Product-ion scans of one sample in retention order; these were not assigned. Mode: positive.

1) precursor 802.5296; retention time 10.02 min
[104.105,7.7];
[105.088,8.8];
[106.065,8.3];
[109.094,10.4];
[117.070,9.5];
[125.004,25.3];
[146.986,9.9];
[184.062,6.1];
[280.258,11.5];
[284.067,7.9];
[308.068,11.3];
[341.995,9.3];
[420.251,7.0];
[423.249,6.8];
[442.263,7.4];
[485.264,10.2];
[522.515,6.3];
[533.332,6.5];
[544.340,13.8];
[560.298,9.5];
[576.291,8.1];
[619.455,16.9];
[620.479,14.7];
[685.467,8.1];
[728.581,5.6];
[731.036,6.5];
[743.476,16.0];
[744.472,21.4];
[745.458,19.9];
[767.462,7.2];
[780.556,13.8];
[785.495,12.2];
[786.491,6.8];
[786.619,8.1];
[788.208,7.7];
[802.524,100.0]

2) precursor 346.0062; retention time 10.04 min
[95.057,24.5];
[96.955,11.8];
[97.077,12.4];
[98.042,7.8];
[102.035,7.5];
[103.043,13.0];
[110.954,3.4];
[111.097,3.7];
[112.015,4.3];
[112.095,88.5];
[113.093,11.2];
[114.965,27.3];
[126.988,5.3];
[131.971,11.8];
[136.071,12.7];
[145.994,12.1];
[155.096,9.6];
[157.004,17.4];
[243.122,10.6];
[255.119,9.3];
[258.031,23.9];
[259.020,10.2];
[264.266,10.9];
[265.271,16.5];
[284.068,12.4];
[296.215,3.1];
[301.017,14.9];
[302.023,100.0];
[302.134,12.1];
[303.022,57.5];
[304.076,10.9];
[312.302,7.8];
[327.252,6.5];
[346.001,3.7]

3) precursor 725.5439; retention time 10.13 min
[95.077,2.4];
[104.115,5.7];
[109.094,2.1];
[118.067,2.1];
[119.105,2.1];
[124.995,4.8];
[184.081,6.5];
[264.250,2.0];
[279.264,2.4];
[280.265,2.0];
[302.014,2.3];
[361.271,30.1];
[362.264,4.4];
[364.273,7.9];
[365.268,3.2];
[379.178,2.3];
[380.269,2.7];
[399.285,2.5];
[484.280,2.5];
[502.512,2.2];
[504.523,2.6];
[542.500,3.2];
[543.504,3.9];
[583.521,5.5];
[584.518,2.9];
[585.493,5.3];
[586.471,3.2];
[666.477,6.5];
[667.492,5.3];
[668.505,7.4];
[672.007,2.5];
[690.998,5.1];
[697.463,2.5];
[707.345,3.2];
[723.436,2.9];
[725.550,100.0]

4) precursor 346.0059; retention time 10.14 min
[95.053,19.7];
[97.080,11.8];
[97.962,17.1];
[98.978,17.1];
[100.953,17.1];
[111.090,13.2];
[112.093,89.5];
[113.108,5.3];
[131.045,21.1];
[131.971,10.5];
[133.990,20.2];
[143.961,15.8];
[157.004,24.6];
[163.996,17.1];
[170.885,10.5];
[178.154,10.5];
[196.247,7.5];
[258.030,100.0];
[267.908,16.2];
[301.221,12.7];
[302.018,94.7];
[303.028,29.0];
[305.102,9.6];
[306.904,13.2];
[316.144,16.7];
[328.974,8.3];
[329.289,14.5];
[346.007,15.4]

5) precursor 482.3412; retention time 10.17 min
[98.985,3.1];
[104.105,49.3];
[124.996,17.5];
[310.316,7.2];
[341.303,100.0];
[342.310,10.5];
[343.314,4.3];
[403.943,3.2];
[421.254,4.5];
[462.279,3.5];
[480.341,11.7]

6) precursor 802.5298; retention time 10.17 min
[86.094,11.9];
[98.946,9.5];
[104.104,12.9];
[124.995,12.6];
[135.111,10.1];
[183.028,11.9];
[184.074,26.8];
[266.001,9.0];
[267.007,8.0];
[268.011,9.3];
[283.250,8.5];
[283.998,8.8];
[293.094,10.6];
[326.136,12.9];
[415.297,11.6];
[442.224,8.5];
[452.149,10.1];
[464.178,9.5];
[485.332,11.1];
[520.500,11.3];
[528.274,9.3];
[533.352,9.8];
[544.327,9.0];
[560.298,9.8];
[570.322,8.0];
[571.366,9.3];
[585.466,8.0];
[619.510,8.0];
[690.358,8.2];
[700.314,8.2];
[743.456,44.8];
[744.484,29.9];
[778.021,9.8];
[780.519,11.9];
[785.527,15.2];
[802.539,100.0]

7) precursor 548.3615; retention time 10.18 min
[95.083,1.3];
[98.974,2.6];
[101.015,1.3];
[103.034,5.7];
[104.103,24.7];
[105.062,1.3];
[106.105,1.3];
[124.998,4.0];
[184.101,1.1];
[279.128,1.3];
[292.222,1.4];
[295.183,1.1];
[298.344,1.1];
[299.917,1.3];
[323.169,1.9];
[346.027,2.0];
[365.305,1.7];
[378.396,1.5];
[383.190,1.2];
[399.119,1.6];
[403.220,2.2];
[411.236,1.4];
[414.297,11.4];
[415.303,3.6];
[424.297,1.2];
[432.314,1.9];
[433.298,1.6];
[439.530,1.3];
[473.270,1.2];
[485.265,4.8];
[529.375,1.2];
[530.368,9.8];
[531.255,2.3];
[531.370,3.8];
[546.388,2.2];
[548.367,100.0]

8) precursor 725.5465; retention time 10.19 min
[97.091,2.9];
[104.096,7.5];
[124.991,2.6];
[184.079,4.1];
[266.273,4.5];
[277.119,3.0];
[280.251,6.3];
[327.284,3.1];
[328.233,3.7];
[333.202,3.1];
[337.257,2.6];
[338.256,3.0];
[347.027,3.0];
[361.273,18.1];
[362.269,5.2];
[364.251,5.6];
[372.140,3.4];
[405.927,5.9];
[423.299,3.9];
[442.275,3.0];
[454.171,2.6];
[502.442,3.0];
[505.367,3.0];
[542.496,7.4];
[585.528,8.3];
[586.540,4.4];
[666.482,9.9];
[667.486,11.8];
[668.484,7.5];
[669.472,3.6];
[693.047,3.4];
[707.311,3.0];
[708.460,7.2];
[710.422,2.6];
[711.575,8.9];
[725.555,100.0]

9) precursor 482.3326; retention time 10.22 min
[98.982,4.9];
[104.105,36.4];
[124.999,4.7];
[310.303,6.6];
[341.303,100.0];
[342.307,18.4];
[421.267,8.6]

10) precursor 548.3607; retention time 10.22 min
[95.076,7.7];
[98.982,10.7];
[103.036,61.0];
[104.108,100.0];
[107.095,6.5];
[124.997,24.4];
[147.058,10.7];
[173.005,9.3];
[184.078,9.3];
[279.165,10.9];
[315.091,8.4];
[322.249,8.4];
[341.269,9.0];
[355.179,7.0];
[359.227,8.4];
[365.292,6.5];
[367.964,12.8];
[368.211,9.0];
[371.173,6.7];
[404.268,7.0];
[414.303,77.3];
[415.292,45.9];
[433.275,6.7];
[470.045,7.9];
[476.229,7.4];
[485.263,14.8];
[486.263,6.7];
[488.257,8.1];
[489.241,14.8];
[507.203,8.6];
[509.216,7.9];
[514.987,9.3];
[530.357,50.3];
[531.260,8.6];
[531.367,9.7];
[546.349,9.3]

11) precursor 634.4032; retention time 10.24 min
[91.044,3.9];
[103.039,4.1];
[104.098,3.3];
[105.112,4.1];
[109.110,3.8];
[111.042,4.4];
[124.997,18.6];
[126.996,4.6];
[184.074,3.1];
[279.134,3.7];
[289.087,3.8];
[303.256,3.3];
[337.257,5.3];
[342.738,4.0];
[361.339,4.3];
[364.266,3.5];
[370.169,3.0];
[399.218,4.0];
[466.915,3.9];
[467.398,3.3];
[491.269,5.8];
[492.352,3.2];
[493.381,7.0];
[494.394,4.5];
[495.401,7.7];
[496.414,3.2];
[518.282,3.7];
[543.295,3.1];
[550.335,4.4];
[559.241,3.4];
[573.453,3.2];
[583.416,3.6];
[603.527,6.3];
[616.387,3.2];
[619.313,7.5];
[634.406,100.0]

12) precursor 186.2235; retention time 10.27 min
[114.062,21.5];
[127.051,21.1];
[130.155,100.0];
[137.100,5.8];
[186.223,70.8]

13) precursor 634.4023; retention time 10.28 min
[103.052,2.3];
[104.110,3.1];
[121.056,2.2];
[124.993,11.1];
[185.068,3.2];
[256.168,3.0];
[266.156,2.5];
[279.166,2.8];
[282.305,2.6];
[319.203,2.4];
[323.145,2.3];
[337.260,4.8];
[339.186,2.3];
[345.970,3.1];
[353.023,2.7];
[369.871,2.2];
[381.206,2.1];
[435.314,2.3];
[469.347,2.7];
[482.360,2.1];
[491.387,3.0];
[492.342,2.7];
[493.156,2.6];
[493.424,2.8];
[494.410,4.6];
[495.376,2.8];
[551.012,3.0];
[570.317,2.3];
[601.361,2.2];
[619.298,4.5];
[619.445,4.5];
[628.042,1.9];
[631.453,2.5];
[632.255,4.7];
[632.382,5.7];
[634.403,100.0]

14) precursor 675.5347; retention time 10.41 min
[86.097,1.1];
[98.986,3.8];
[104.101,7.6];
[108.042,1.6];
[125.000,26.5];
[184.079,14.4];
[302.026,1.0];
[314.124,1.1];
[343.052,1.9];
[345.829,1.3];
[350.360,1.3];
[375.272,1.1];
[393.330,1.4];
[416.349,1.3];
[481.274,1.0];
[496.498,1.4];
[497.320,1.0];
[500.309,1.5];
[530.345,1.2];
[533.394,2.0];
[533.498,1.2];
[534.426,2.7];
[535.425,1.2];
[570.248,1.9];
[577.380,1.6];
[585.461,1.0];
[594.393,1.0];
[613.317,1.3];
[616.343,1.1];
[656.506,1.2];
[657.523,4.4];
[658.528,2.0];
[672.392,1.5];
[673.296,1.2];
[673.530,1.2];
[675.533,100.0]

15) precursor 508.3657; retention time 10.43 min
[98.981,10.7];
[104.103,100.0];
[105.109,4.0];
[124.996,6.6];
[143.004,4.4];
[184.121,4.4];
[333.656,3.5];
[336.301,3.4];
[339.945,4.7];
[365.269,15.9];
[366.280,3.5];
[367.316,23.3];
[388.293,4.7];
[473.473,3.5];
[492.342,4.6];
[506.428,4.9]

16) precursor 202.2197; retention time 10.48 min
[98.105,7.8];
[100.106,68.4];
[101.105,8.5];
[102.084,13.9];
[116.966,6.5];
[120.037,8.3];
[141.058,8.7];
[142.158,100.0];
[143.164,13.2];
[146.155,5.6];
[184.195,11.9]

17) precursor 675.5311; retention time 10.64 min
[98.976,11.9];
[104.102,46.6];
[105.106,11.9];
[120.964,12.5];
[125.003,100.0];
[125.995,12.8];
[137.094,12.5];
[184.073,32.0];
[301.983,10.7];
[312.004,11.0];
[316.169,11.3];
[318.938,12.8];
[364.257,11.3];
[445.251,12.5];
[459.289,13.7];
[492.359,11.3];
[494.754,10.4];
[505.159,12.8];
[519.321,12.5];
[522.347,9.8];
[533.397,11.9];
[550.372,12.5];
[559.314,15.6];
[581.338,16.2];
[595.362,11.6];
[614.270,10.1];
[616.332,13.1];
[617.846,14.0];
[627.876,11.9];
[631.435,12.5];
[638.258,15.9];
[645.568,11.3];
[655.464,12.2];
[657.355,15.9];
[659.393,10.7];
[673.529,50.3]

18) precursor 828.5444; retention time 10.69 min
[107.109,9.6];
[125.012,8.8];
[143.091,9.2];
[146.971,9.2];
[310.033,6.4];
[365.993,8.8];
[385.263,6.4];
[390.193,11.0];
[416.234,6.6];
[442.239,11.2];
[460.179,6.1];
[478.312,6.6];
[514.228,5.3];
[527.817,5.3];
[546.349,11.8];
[563.665,5.9];
[594.381,7.5];
[594.500,6.8];
[600.748,5.7];
[624.395,8.1];
[624.502,6.4];
[634.391,25.7];
[636.448,8.1];
[645.461,15.6];
[646.492,5.9];
[651.886,5.5];
[659.380,6.6];
[696.442,5.9];
[703.540,8.8];
[721.393,6.1];
[749.345,10.1];
[770.474,16.7];
[771.531,7.9];
[797.374,6.4];
[811.477,13.8];
[828.554,100.0]

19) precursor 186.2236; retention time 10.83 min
[94.974,5.3];
[97.091,12.0];
[128.144,9.4];
[129.994,6.8];
[130.163,100.0];
[131.156,19.2]

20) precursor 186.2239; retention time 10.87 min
[129.146,30.7];
[130.159,100.0];
[131.158,23.4];
[161.995,4.5]

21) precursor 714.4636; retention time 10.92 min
[98.980,4.7];
[104.098,1.9];
[105.103,2.6];
[124.998,2.9];
[184.082,4.9];
[185.117,3.2];
[257.248,2.5];
[328.201,2.1];
[339.292,2.3];
[344.008,2.3];
[353.248,3.0];
[384.191,5.1];
[399.956,3.0];
[461.322,2.6];
[503.303,14.0];
[504.300,6.8];
[524.353,3.2];
[555.538,1.9];
[573.481,4.6];
[574.465,1.7];
[575.505,10.0];
[577.524,14.6];
[578.122,2.7];
[578.531,2.7];
[652.601,2.3];
[653.308,2.0];
[657.350,2.9];
[669.484,2.8];
[669.993,2.1];
[670.467,2.4];
[679.375,1.8];
[699.586,2.1];
[707.135,2.2];
[711.438,5.0];
[712.388,8.2];
[714.472,100.0]

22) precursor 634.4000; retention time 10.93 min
[95.080,46.9];
[96.084,26.6];
[97.014,39.1];
[103.028,44.5];
[116.061,34.4];
[125.001,100.0];
[185.076,37.5];
[263.248,28.1];
[269.228,30.5];
[309.967,33.6];
[335.254,28.1];
[337.016,22.7];
[349.226,25.8];
[367.177,25.0];
[375.065,29.7];
[379.285,38.3];
[393.090,25.0];
[397.340,21.1];
[449.296,21.1];
[478.345,32.0];
[491.436,25.0];
[492.149,21.1];
[494.469,32.0];
[527.380,25.8];
[542.510,21.9];
[547.343,49.2];
[573.253,62.5];
[576.285,20.3];
[600.467,21.1];
[603.536,25.8];
[617.513,22.7];
[619.318,29.7];
[619.597,21.9];
[620.301,30.5];
[631.374,21.1];
[632.402,68.8]

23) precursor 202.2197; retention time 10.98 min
[100.036,5.2];
[100.106,61.0];
[101.105,11.1];
[112.071,3.6];
[128.149,4.1];
[142.159,100.0];
[143.166,13.6];
[146.148,4.4];
[156.979,3.6];
[176.076,5.0]

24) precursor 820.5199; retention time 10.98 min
[111.072,2.6];
[119.082,3.4];
[162.960,3.7];
[267.009,3.9];
[284.003,2.7];
[285.988,2.5];
[289.796,3.1];
[293.000,4.1];
[305.975,3.4];
[315.282,3.8];
[333.273,3.2];
[349.200,2.8];
[383.296,2.2];
[460.186,3.3];
[469.341,2.2];
[507.368,2.4];
[521.517,2.2];
[562.348,3.6];
[565.276,3.1];
[638.471,2.4];
[640.477,2.5];
[641.667,2.8];
[682.492,2.5];
[682.937,3.3];
[751.482,2.2];
[761.453,16.7];
[762.455,16.6];
[763.435,10.1];
[763.667,3.7];
[764.573,3.3];
[764.836,2.2];
[785.449,3.5];
[804.593,2.8];
[805.535,5.3];
[806.545,2.2];
[820.526,100.0]

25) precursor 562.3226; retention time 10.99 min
[99.073,2.7];
[104.105,58.0];
[123.094,3.5];
[124.127,2.1];
[133.088,3.6];
[265.167,2.3];
[281.258,2.3];
[282.272,6.6];
[293.230,2.3];
[300.203,3.2];
[304.260,2.3];
[307.271,5.9];
[308.260,8.2];
[315.262,2.3];
[346.280,2.2];
[367.345,2.1];
[385.232,2.9];
[397.308,2.8];
[441.259,2.3];
[461.147,2.5];
[503.247,66.5];
[504.266,9.4];
[505.248,7.6];
[543.478,2.1];
[547.327,4.6];
[562.329,100.0]

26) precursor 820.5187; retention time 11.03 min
[266.984,4.6];
[268.011,4.6];
[302.179,3.6];
[382.970,2.5];
[401.313,5.8];
[423.281,5.7];
[459.192,5.2];
[506.313,5.7];
[520.489,3.3];
[521.249,5.7];
[522.623,3.3];
[531.930,2.6];
[539.219,3.9];
[546.351,4.1];
[553.897,4.5];
[562.318,5.4];
[633.248,6.2];
[639.476,7.3];
[667.475,3.9];
[679.522,4.2];
[681.567,3.9];
[725.602,8.3];
[729.638,3.2];
[761.438,8.1];
[762.455,27.7];
[763.466,15.4];
[765.636,2.8];
[769.498,5.5];
[778.374,3.5];
[785.434,8.6];
[786.452,5.8];
[787.544,4.5];
[804.551,8.6];
[805.652,6.4];
[806.568,6.5];
[820.522,100.0]

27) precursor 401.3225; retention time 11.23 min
[91.057,17.6];
[100.103,10.9];
[105.076,36.6];
[107.099,13.2];
[109.070,21.1];
[119.077,11.4];
[121.103,9.7];
[127.071,16.1];
[131.078,22.3];
[133.093,9.1];
[142.160,16.1];
[143.161,11.7];
[167.109,12.6];
[175.152,7.9];
[259.197,9.7];
[263.249,25.2];
[268.221,12.6];
[273.117,9.4];
[277.206,85.6];
[278.219,9.1];
[281.236,12.9];
[295.222,100.0];
[296.238,26.7];
[299.158,13.2];
[299.258,49.0];
[353.006,9.7];
[364.343,15.8];
[365.283,54.2];
[366.314,23.5];
[367.326,19.9];
[369.352,8.8];
[383.978,9.7];
[385.344,31.7];
[399.112,11.1];
[399.306,12.6];
[399.384,10.9]

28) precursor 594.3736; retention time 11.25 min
[103.042,7.4];
[125.005,7.7];
[145.123,7.2];
[184.067,6.4];
[286.191,4.0];
[289.237,2.9];
[297.320,2.2];
[323.159,3.5];
[327.201,3.1];
[336.317,3.1];
[345.166,2.5];
[353.282,2.5];
[361.285,3.4];
[364.310,2.5];
[370.927,1.8];
[376.293,2.4];
[408.288,3.1];
[412.170,3.2];
[453.348,3.1];
[458.217,2.2];
[478.320,3.7];
[481.102,2.5];
[498.277,3.1];
[513.408,3.0];
[529.318,2.9];
[532.221,3.3];
[538.394,3.2];
[540.262,3.2];
[558.993,1.6];
[561.433,1.9];
[573.393,2.2];
[575.289,2.0];
[577.300,2.4];
[578.433,2.0];
[592.318,5.0];
[594.375,100.0]

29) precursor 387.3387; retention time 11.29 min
[91.046,18.7];
[95.083,34.5];
[97.062,40.0];
[98.092,14.9];
[101.053,16.6];
[105.063,31.9];
[107.082,10.2];
[108.082,12.8];
[109.099,26.4];
[111.035,33.2];
[111.133,18.3];
[128.025,13.6];
[129.043,6.8];
[133.099,28.9];
[135.125,17.9];
[147.102,16.2];
[165.124,16.6];
[259.224,12.3];
[263.239,28.9];
[264.737,8.5];
[271.191,13.6];
[281.075,4.7];
[281.249,51.1];
[282.225,21.3];
[282.923,11.5];
[295.131,12.3];
[299.102,8.5];
[299.249,27.7];
[303.029,14.0];
[328.216,15.3];
[355.037,14.9];
[355.284,100.0];
[367.326,18.3];
[368.365,11.9];
[371.236,34.0];
[385.332,15.3]

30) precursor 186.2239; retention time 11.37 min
[125.087,20.7];
[130.155,100.0];
[131.161,16.3];
[186.223,53.7]

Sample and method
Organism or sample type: Homo sapiens
Mass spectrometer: micrOTOF-Q II
Project: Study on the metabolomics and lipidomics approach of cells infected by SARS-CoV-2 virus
